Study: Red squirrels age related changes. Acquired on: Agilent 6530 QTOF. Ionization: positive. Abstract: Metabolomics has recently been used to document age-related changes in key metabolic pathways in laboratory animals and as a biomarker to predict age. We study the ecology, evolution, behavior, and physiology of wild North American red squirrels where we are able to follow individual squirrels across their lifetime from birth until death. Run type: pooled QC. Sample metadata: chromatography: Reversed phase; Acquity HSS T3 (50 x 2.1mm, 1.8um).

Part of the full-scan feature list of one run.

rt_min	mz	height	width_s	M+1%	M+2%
21.07	515.370	7.9e3	4	32	-
21.09	385.223	7.6e3	4	24	-
21.09	501.319	5.2e3	5	35	-
21.09	345.238	3.7e3	4	31	-
21.09	378.242	8.2e3	4	25	-
21.09	239.166	6.2e3	5	17	-
21.09	197.190	2.9e3	4	-	-
21.11	403.247	9.8e3	3	25	-
21.12	302.305	6.0e3	4	19	-
21.12	381.266	2.3e3	5	37	-
21.13	424.343	3.9e3	4	32	-
21.13	974.945	3.7e3	3	-	-
21.15	974.155	5.5e3	6	67	-
21.16	974.053	6.8e3	6	-	-
21.17	873.942	9.5e3	4	-	-
21.17	874.247	3.9e3	4	-	-
21.18	874.040	8.4e3	4	-	-
21.23	975.274	3.7e3	7	-	-
21.23	975.380	2.7e3	3	-	-
21.24	275.166	2.7e3	5	-	-
21.24	333.205	4.7e3	3	-	-
21.24	455.313	3.8e3	4	-	-
21.24	433.331	2.5e3	3	-	-
21.25	253.215	3.7e3	3	21	-
21.26	403.244	2.8e3	5	29	-
21.27	476.278	6.5e3	3	35	-
21.27	378.260	3.4e3	2	-	-
21.28	183.174	9.3e3	4	14	-
21.28	243.195	7.1e3	4	18	-
21.28	540.365	6.8e3	5	29	-
21.29	357.203	1.0e4	4	22	-
21.29	301.217	5.2e3	7	-	-
21.29	562.346	3.3e3	5	30	-
21.29	281.247	6.3e3	4	21	-
21.29	299.254	2.6e3	5	-	-
21.29	358.278	2.4e3	4	-	-
21.30	309.203	1.0e4	4	-	-
21.30	269.210	3.6e3	4	-	-
21.31	411.308	3.9e3	4	-	-
21.32	411.299	4.1e3	5	-	-
21.32	277.212	2.6e3	4	-	-
21.33	371.325	3.2e3	5	-	-
21.34	402.349	3.2e3	3	-	-
21.36	413.267	1.1e4	4	25	15
21.36	533.273	3.8e3	5	31	-
21.36	373.274	2.6e3	3	-	-
21.37	372.344	3.9e3	5	-	-
21.38	427.283	5.7e3	3	30	-
21.39	275.163	5.6e3	7	21	-
21.39	223.133	4.3e3	5	-	-
21.39	429.270	2.9e3	4	-	-
21.41	468.309	7.7e3	4	38	-
21.41	490.291	4.0e3	4	32	-
21.41	436.286	2.4e3	6	-	-
21.42	172.976	3.8e3	36	-	-
21.42	337.234	3.4e3	20	-	-
21.42	492.306	3.2e3	5	43	-
21.45	293.209	1.1e4	4	20	-
21.46	370.295	7.4e3	4	35	-
21.46	255.231	7.0e3	4	-	-
21.46	297.242	5.2e3	6	-	-
21.47	247.226	4.2e3	3	-	-
21.47	277.213	2.6e3	7	-	-
21.49	393.302	2.8e3	3	-	-
21.49	126.086	2.6e3	15	-	-
21.50	414.358	3.6e3	4	-	-
21.51	289.178	7.3e3	4	22	-
21.51	225.185	2.9e3	4	-	-
21.52	421.234	7.6e3	3	-	-
21.52	408.310	4.6e3	4	-	-
21.52	249.184	3.9e3	5	20	-
21.53	158.998	5.2e3	35	-	-
21.53	110.009	3.0e3	32	-	-
21.53	304.169	2.3e3	4	-	-
21.53	535.287	2.3e3	3	-	-
21.54	307.228	2.3e3	8	-	-
21.54	427.283	1.4e4	4	27	-
21.54	493.359	6.1e3	4	35	-
21.54	561.378	5.9e3	7	39	-
21.54	323.223	3.1e3	3	-	-
21.55	777.402	8.8e3	6	44	15
21.55	405.295	4.2e3	3	36	-
21.55	128.987	3.3e3	35	-	-
21.56	126.980	4.7e3	36	-	-
21.56	299.203	3.7e3	4	-	-
21.56	398.364	3.2e3	7	-	-
21.57	293.209	1.1e4	4	19	-
21.58	313.236	8.3e3	4	23	-
21.58	291.242	2.5e3	3	-	-
21.58	253.215	2.4e3	5	-	-
21.58	113.964	2.3e3	35	-	-
21.59	349.235	1.3e4	4	23	-
21.59	325.238	2.6e3	5	-	-
21.59	375.251	2.4e3	4	-	-
21.60	455.312	5.2e3	3	36	-
21.60	443.262	3.5e3	4	-	-
21.62	351.251	6.5e3	4	-	-
21.63	141.959	1.2e4	36	-	-
21.63	579.422	7.3e3	4	42	-
21.63	539.430	3.2e3	4	36	-
